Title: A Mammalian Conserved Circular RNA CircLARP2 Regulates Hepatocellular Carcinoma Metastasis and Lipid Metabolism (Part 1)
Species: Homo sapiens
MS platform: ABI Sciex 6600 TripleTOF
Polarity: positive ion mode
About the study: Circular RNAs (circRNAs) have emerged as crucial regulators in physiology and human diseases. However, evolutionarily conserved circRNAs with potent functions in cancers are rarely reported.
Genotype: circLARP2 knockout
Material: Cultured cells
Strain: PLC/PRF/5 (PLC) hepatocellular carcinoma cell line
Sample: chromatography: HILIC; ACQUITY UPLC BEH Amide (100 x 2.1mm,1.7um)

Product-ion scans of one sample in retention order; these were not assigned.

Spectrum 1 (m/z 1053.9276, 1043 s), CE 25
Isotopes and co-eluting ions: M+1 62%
data <- data.frame(moz = c(86.0967, 124.9998, 184.0728, 769.6561),
  abundance = c(4, 2, 100, 1))

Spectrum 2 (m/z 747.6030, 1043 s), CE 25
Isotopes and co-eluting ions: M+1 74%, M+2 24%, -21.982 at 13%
data <- data.frame(moz = c(95.0850, 109.1006, 135.1160, 147.1163, 161.1316, 175.1468, 184.0729, 185.0761, 369.3505, 379.2598, 606.5493, 747.6031),
  abundance = c(1, 1, 1, 1, 1, 1, 13, 2, 2, 39, 1, 100))

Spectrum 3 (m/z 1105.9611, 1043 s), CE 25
data <- data.frame(moz = c(86.0968, 124.9998, 184.0728, 795.6696),
  abundance = c(4, 2, 100, 1))

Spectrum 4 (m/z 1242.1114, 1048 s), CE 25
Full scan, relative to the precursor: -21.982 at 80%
data <- data.frame(moz = c(251.1977, 277.2131, 369.3507, 619.5408, 645.5562, 646.5571),
  abundance = c(2, 22, 3, 9, 100, 2))

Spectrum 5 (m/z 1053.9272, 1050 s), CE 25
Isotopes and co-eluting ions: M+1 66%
data <- data.frame(moz = c(86.0968, 124.9997, 184.0728, 769.6565),
  abundance = c(4, 2, 100, 1))

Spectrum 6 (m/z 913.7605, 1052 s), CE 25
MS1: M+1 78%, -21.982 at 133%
data <- data.frame(moz = c(85.1015, 351.2288, 563.5367, 585.5211, 631.5059, 913.7592),
  abundance = c(1, 1, 1, 1, 2, 100))

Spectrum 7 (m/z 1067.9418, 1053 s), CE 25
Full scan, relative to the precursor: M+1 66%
data <- data.frame(moz = c(86.0967, 124.9997, 184.0728, 783.6719),
  abundance = c(4, 2, 100, 2))

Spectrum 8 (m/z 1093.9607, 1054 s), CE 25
data <- data.frame(moz = c(86.0968, 124.9998, 184.0729),
  abundance = c(4, 2, 100))

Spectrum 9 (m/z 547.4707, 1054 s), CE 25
data <- data.frame(moz = c(79.0546, 81.0703, 83.0859, 85.0646, 85.1015, 93.0702, 95.0858, 97.0645, 97.1014, 99.0800, 107.0856, 109.1013, 111.0804, 111.1170, 121.1012, 123.1168, 125.1325, 135.1166, 137.1324, 139.1110, 149.1324, 151.1475, 153.1265, 163.1471, 165.1629, 177.1624, 184.0733, 211.2043, 219.2099, 237.2207, 265.2511, 285.2393, 311.2571, 511.4829, 529.4961, 547.4690),
  abundance = c(3, 26, 28, 2, 8, 7, 28, 2, 28, 2, 6, 18, 3, 15, 18, 12, 3, 18, 8, 2, 7, 3, 2, 2, 1, 2, 3, 2, 6, 12, 3, 2, 4, 2, 9, 100))

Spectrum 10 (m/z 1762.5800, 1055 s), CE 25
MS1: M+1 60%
data <- data.frame(moz = c(81.0703, 83.0859, 95.0858, 97.1014, 109.1013, 111.1170, 121.1012, 123.1168, 135.1166, 149.1323, 239.2368, 247.2415, 265.2520, 266.2555, 339.2885, 549.4874, 575.5018, 576.5060, 577.5176, 578.5213, 603.5330, 604.5366, 605.5483, 629.5505, 631.5650, 632.5659),
  abundance = c(4, 4, 5, 3, 4, 2, 3, 2, 3, 2, 1, 3, 9, 2, 3, 1, 3, 2, 45, 22, 100, 54, 2, 1, 3, 2))

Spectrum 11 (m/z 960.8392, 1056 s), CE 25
data <- data.frame(moz = c(85.1017, 95.0857, 102.1279, 339.2894, 677.5483),
  abundance = c(1, 1, 100, 2, 7))

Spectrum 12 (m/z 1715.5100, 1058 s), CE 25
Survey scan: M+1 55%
data <- data.frame(moz = c(83.0859, 551.5036, 552.5043, 573.4847, 574.4905, 577.5172, 578.5211, 599.4998, 600.5032, 603.5327, 604.5347, 625.5146, 626.5188, 829.7250, 830.7327, 855.7390, 856.7425, 881.7548, 882.7576, 907.7702, 908.7734),
  abundance = c(1, 3, 1, 3, 1, 9, 5, 16, 9, 3, 2, 6, 4, 3, 3, 63, 63, 95, 100, 11, 13))

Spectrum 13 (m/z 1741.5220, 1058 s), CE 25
data <- data.frame(moz = c(265.2517, 577.5172, 578.5222, 599.4997, 600.5027, 603.5331, 604.5365, 625.5151, 626.5182, 855.7384, 856.7426, 881.7546, 882.7574, 907.7700, 908.7734, 934.7831),
  abundance = c(1, 7, 3, 11, 6, 5, 3, 10, 5, 20, 19, 100, 100, 40, 41, 1))

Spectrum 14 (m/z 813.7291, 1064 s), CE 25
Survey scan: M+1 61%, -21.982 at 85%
data <- data.frame(moz = c(85.1015, 184.0730, 509.4914, 535.5094, 537.5228, 813.7278),
  abundance = c(1, 2, 1, 1, 1, 100))

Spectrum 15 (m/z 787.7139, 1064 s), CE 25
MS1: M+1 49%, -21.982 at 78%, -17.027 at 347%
data <- data.frame(moz = c(85.1016, 184.0730, 185.0763, 509.4932, 531.4768, 537.5239, 559.5043, 787.7125),
  abundance = c(1, 12, 1, 1, 1, 1, 1, 100))

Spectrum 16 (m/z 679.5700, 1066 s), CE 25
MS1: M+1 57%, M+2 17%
data <- data.frame(moz = c(79.0546, 81.0703, 83.0859, 91.0546, 93.0701, 95.0858, 97.1014, 105.0700, 107.0856, 109.1013, 111.1169, 117.0699, 119.0855, 121.1012, 123.1167, 129.0700, 131.0854, 133.1010, 135.1166, 143.0854, 145.1009, 147.1167, 149.1322, 151.1479, 157.1009, 159.1165, 161.1321, 163.1479, 171.1163, 173.1323, 185.1323, 201.1636, 247.2419, 265.2519, 341.2833, 679.5638),
  abundance = c(8, 17, 9, 8, 12, 20, 8, 7, 8, 11, 4, 5, 7, 12, 4, 2, 8, 5, 9, 2, 6, 3, 4, 1, 2, 4, 3, 2, 2, 3, 2, 2, 2, 7, 2, 100))

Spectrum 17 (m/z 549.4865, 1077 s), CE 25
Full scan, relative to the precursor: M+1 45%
data <- data.frame(moz = c(79.0542, 81.0703, 83.0859, 85.1015, 93.0700, 95.0858, 97.1014, 99.0804, 99.1170, 107.0858, 109.1013, 111.0800, 111.1169, 113.0956, 113.1320, 121.1013, 123.1167, 125.1319, 127.1477, 135.1167, 137.1321, 139.1110, 149.1322, 151.1483, 153.1270, 163.1471, 165.1633, 211.2055, 219.2097, 221.2256, 237.2210, 239.2360, 247.2404, 265.2520, 313.2712, 549.4847),
  abundance = c(1, 16, 15, 18, 2, 21, 13, 1, 3, 2, 13, 1, 8, 1, 1, 8, 8, 2, 1, 7, 5, 1, 4, 2, 1, 1, 1, 6, 2, 1, 4, 4, 1, 5, 1, 100))

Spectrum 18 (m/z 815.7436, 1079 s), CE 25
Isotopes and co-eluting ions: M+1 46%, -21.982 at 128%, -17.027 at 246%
data <- data.frame(moz = c(85.1015, 184.0729, 537.5231, 559.5049, 815.7433),
  abundance = c(1, 6, 2, 1, 100))

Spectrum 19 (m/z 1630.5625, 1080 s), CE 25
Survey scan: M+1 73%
data <- data.frame(moz = c(81.0693, 83.0859, 85.1015, 86.1047, 95.0857, 97.1014, 99.1170, 109.1014, 111.1169, 113.1324, 123.1158, 127.1479, 141.1638, 155.1792, 169.1932, 225.2570, 239.2369, 281.2831, 537.5229, 538.5264, 549.4879, 551.5016, 552.5060, 563.5386, 564.5421, 565.5544, 566.5577, 577.5170, 578.5205, 591.5713, 592.5707),
  abundance = c(2, 4, 27, 2, 3, 4, 6, 2, 2, 4, 1, 3, 2, 2, 1, 2, 2, 2, 100, 50, 1, 14, 7, 70, 37, 5, 3, 14, 9, 2, 1))

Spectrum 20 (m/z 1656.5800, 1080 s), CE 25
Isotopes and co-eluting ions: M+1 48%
data <- data.frame(moz = c(81.0702, 83.0859, 85.1015, 86.1048, 95.0859, 97.1013, 99.1170, 109.1015, 111.1169, 113.1325, 123.1168, 125.1326, 127.1480, 155.1791, 169.1950, 225.2577, 239.2359, 265.2515, 281.2838, 307.2990, 537.5229, 538.5266, 549.4892, 551.5014, 552.5068, 563.5385, 564.5418, 565.5535, 566.5577, 577.5176, 578.5206, 589.5535, 590.5585, 591.5714, 592.5756, 603.5331),
  abundance = c(3, 7, 25, 1, 4, 8, 6, 3, 5, 3, 2, 2, 2, 2, 2, 1, 2, 2, 1, 1, 56, 27, 2, 5, 3, 100, 54, 4, 2, 20, 11, 10, 6, 3, 2, 2))

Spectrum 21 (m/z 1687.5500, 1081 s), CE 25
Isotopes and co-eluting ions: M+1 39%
data <- data.frame(moz = c(85.1014, 537.5244, 538.5269, 563.5382, 564.5417, 585.5212, 815.7481, 816.7489, 841.7599, 842.7633, 867.7754, 868.7787, 869.7772, 893.7943, 894.7982),
  abundance = c(1, 1, 1, 2, 2, 2, 1, 2, 68, 67, 98, 100, 1, 6, 8))

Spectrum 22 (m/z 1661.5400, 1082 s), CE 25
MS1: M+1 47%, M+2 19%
data <- data.frame(moz = c(85.1013, 537.5211, 538.5286, 815.7442, 816.7463, 841.7598, 842.7631, 843.7648, 867.7753, 868.7788),
  abundance = c(1, 2, 1, 12, 10, 100, 98, 1, 29, 30))

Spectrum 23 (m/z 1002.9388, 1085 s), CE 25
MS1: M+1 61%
data <- data.frame(moz = c(88.0761, 88.1124),
  abundance = c(2, 100))

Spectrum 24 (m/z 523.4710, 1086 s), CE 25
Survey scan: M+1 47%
data <- data.frame(moz = c(81.0703, 83.0859, 85.0646, 85.1015, 95.0857, 97.1014, 99.0803, 99.1171, 109.1013, 111.1169, 113.1327, 123.1167, 125.1314, 127.1469, 137.1322, 139.1464, 141.1628, 151.1477, 155.1779, 165.1622, 184.0730, 185.0744, 193.1943, 211.2051, 221.2238, 239.2363, 523.4669),
  abundance = c(12, 10, 1, 30, 20, 8, 1, 4, 14, 4, 2, 9, 2, 1, 4, 1, 1, 2, 1, 1, 2, 1, 1, 12, 1, 9, 100))

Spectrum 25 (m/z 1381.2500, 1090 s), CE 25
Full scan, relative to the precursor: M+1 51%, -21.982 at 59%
data <- data.frame(moz = c(333.2757, 334.2794, 359.2924, 369.3506, 370.3532, 701.6193, 702.6226, 703.6250, 727.6353, 728.6377),
  abundance = c(30, 8, 2, 3, 2, 99, 100, 1, 7, 9))

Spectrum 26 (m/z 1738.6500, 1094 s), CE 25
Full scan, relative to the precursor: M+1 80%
data <- data.frame(moz = c(81.0705, 83.0858, 85.1015, 95.0858, 97.1015, 99.1171, 109.1014, 111.1169, 113.1326, 121.1018, 125.1324, 127.1484, 141.1638, 155.1797, 169.1933, 537.5229, 538.5248, 563.5392, 564.5432, 565.5537, 566.5568, 577.5181, 578.5219, 579.5333, 589.5560, 591.5698, 592.5726, 603.5339, 604.5385, 605.5478, 606.5542, 617.5851, 618.5897, 619.6019, 631.5629, 632.5663),
  abundance = c(3, 8, 33, 5, 9, 6, 4, 6, 4, 2, 2, 5, 3, 3, 2, 18, 8, 33, 15, 33, 18, 11, 5, 2, 2, 100, 57, 6, 3, 7, 5, 38, 22, 5, 7, 4))

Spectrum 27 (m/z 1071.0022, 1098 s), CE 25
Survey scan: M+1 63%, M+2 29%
data <- data.frame(moz = c(85.1015, 102.1278, 940.8431),
  abundance = c(1, 100, 2))

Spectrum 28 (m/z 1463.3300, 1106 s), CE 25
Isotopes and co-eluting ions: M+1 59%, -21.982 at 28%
data <- data.frame(moz = c(301.8508, 361.3069, 362.3110, 369.3500, 370.3550, 387.3226, 388.3250, 729.6506, 730.6530, 755.6656, 756.6688, 781.6802, 782.6815),
  abundance = c(1, 9, 2, 3, 1, 25, 8, 31, 32, 90, 100, 1, 1))

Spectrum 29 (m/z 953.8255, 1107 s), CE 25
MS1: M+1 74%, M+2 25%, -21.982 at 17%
data <- data.frame(moz = c(81.0702, 305.2445, 585.4838, 649.5973, 671.5725, 697.6080, 953.8319),
  abundance = c(1, 2, 1, 1, 20, 1, 100))

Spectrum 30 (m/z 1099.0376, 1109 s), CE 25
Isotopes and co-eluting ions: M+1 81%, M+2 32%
data <- data.frame(moz = c(85.1014, 102.1279, 968.8676),
  abundance = c(2, 100, 3))

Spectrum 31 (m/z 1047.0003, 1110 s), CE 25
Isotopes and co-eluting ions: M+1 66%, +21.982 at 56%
data <- data.frame(moz = c(75.1001, 81.0703, 83.0858, 85.1015, 95.0859, 97.1013, 102.1279, 109.1013, 121.1011, 651.5338, 652.5332, 654.5525, 657.5809, 658.5852, 679.5643, 680.5665, 688.6282, 708.6064, 710.6183, 714.6493, 735.6218, 736.6274, 738.6453, 742.6774, 761.6429, 763.6561, 764.6632, 789.6676),
  abundance = c(1, 2, 2, 2, 3, 1, 100, 2, 1, 1, 2, 1, 1, 1, 1, 2, 1, 1, 3, 1, 1, 2, 1, 2, 4, 4, 4, 3))

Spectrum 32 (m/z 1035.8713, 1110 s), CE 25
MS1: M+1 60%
data <- data.frame(moz = c(81.0701, 88.1124, 89.1155, 90.0550, 90.9766, 95.0856, 97.1010, 464.9873, 577.5110, 599.4968, 663.6321, 667.7001, 685.6073, 689.6439, 711.6169, 753.6581, 967.8638, 968.8709, 1017.9972, 1035.8796),
  abundance = c(1, 18, 3, 1, 3, 3, 1, 1, 2, 3, 2, 1, 3, 2, 3, 1, 100, 2, 1, 98))

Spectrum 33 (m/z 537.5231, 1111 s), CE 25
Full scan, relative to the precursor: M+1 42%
data <- data.frame(moz = c(81.0704, 83.0859, 85.1016, 95.0858, 97.1014, 99.1170, 109.1013, 111.1167, 113.1327, 123.1167, 125.1316, 127.1478, 137.1316, 141.1632, 151.1464, 155.1792, 169.1950, 183.2087, 207.8523, 214.1620, 214.1843, 225.2203, 225.2563, 239.2367, 281.2823, 297.2776, 299.0584, 299.3061, 300.0600, 537.5300),
  abundance = c(9, 10, 100, 15, 5, 14, 12, 5, 9, 8, 2, 5, 3, 4, 1, 4, 3, 2, 1, 3, 3, 3, 2, 8, 2, 3, 2, 1, 2, 83))

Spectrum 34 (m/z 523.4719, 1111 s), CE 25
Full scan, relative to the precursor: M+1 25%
data <- data.frame(moz = c(81.0703, 83.0859, 85.1015, 95.0858, 97.1015, 99.1167, 109.1013, 111.1168, 113.1328, 123.1168, 125.1317, 127.1481, 137.1323, 151.1475, 165.1630, 183.1731, 184.0734, 193.1943, 211.2051, 215.7807, 221.2262, 229.2155, 239.2363, 481.8264, 523.4688),
  abundance = c(13, 8, 19, 23, 8, 2, 15, 5, 1, 8, 1, 1, 4, 2, 1, 1, 2, 1, 11, 1, 1, 1, 7, 1, 100))

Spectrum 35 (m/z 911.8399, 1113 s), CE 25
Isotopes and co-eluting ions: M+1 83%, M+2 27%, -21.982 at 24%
data <- data.frame(moz = c(85.1014, 911.8363),
  abundance = c(1, 100))

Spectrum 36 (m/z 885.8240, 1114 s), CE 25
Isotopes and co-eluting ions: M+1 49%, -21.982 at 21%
data <- data.frame(moz = c(85.1015, 95.0858, 97.1015, 184.0730, 603.5325, 607.5965, 885.8215),
  abundance = c(1, 1, 1, 1, 1, 1, 100))

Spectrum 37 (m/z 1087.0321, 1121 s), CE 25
data <- data.frame(moz = c(88.0763, 88.1124, 102.1279),
  abundance = c(1, 100, 3))

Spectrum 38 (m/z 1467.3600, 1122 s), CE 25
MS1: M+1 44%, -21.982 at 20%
data <- data.frame(moz = c(147.1159, 363.3226, 369.3512, 370.3547, 389.3379, 390.3418, 731.6659, 732.6697, 757.6815, 758.6846),
  abundance = c(1, 3, 2, 2, 25, 8, 10, 11, 92, 100))

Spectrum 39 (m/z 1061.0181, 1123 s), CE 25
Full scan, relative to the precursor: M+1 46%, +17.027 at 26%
data <- data.frame(moz = c(81.0701, 88.0763, 88.1124, 102.1277, 664.6587, 678.6748, 692.6814, 694.5550, 832.6998, 1043.0240),
  abundance = c(2, 1, 100, 3, 1, 2, 2, 1, 4, 1))

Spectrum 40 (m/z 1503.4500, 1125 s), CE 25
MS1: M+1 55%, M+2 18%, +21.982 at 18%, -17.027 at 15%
data <- data.frame(moz = c(81.0703, 83.0860, 95.0859, 97.1014, 109.1014, 111.1171, 121.1014, 123.1173, 125.1323, 135.1163, 147.1164, 149.1326, 161.1321, 163.1480, 165.1634, 175.1480, 179.1793, 189.1637, 203.1787, 205.1947, 213.8690, 215.1795, 233.2252, 243.2103, 245.2260, 259.2422, 278.9402, 287.2740, 301.2889, 369.3506, 370.3540, 371.3648, 381.3503, 382.3561, 383.3661, 603.5387),
  abundance = c(5, 3, 7, 4, 8, 5, 4, 4, 3, 10, 9, 7, 8, 5, 3, 5, 4, 6, 5, 3, 6, 3, 4, 4, 4, 4, 4, 5, 7, 100, 40, 15, 5, 3, 13, 3))
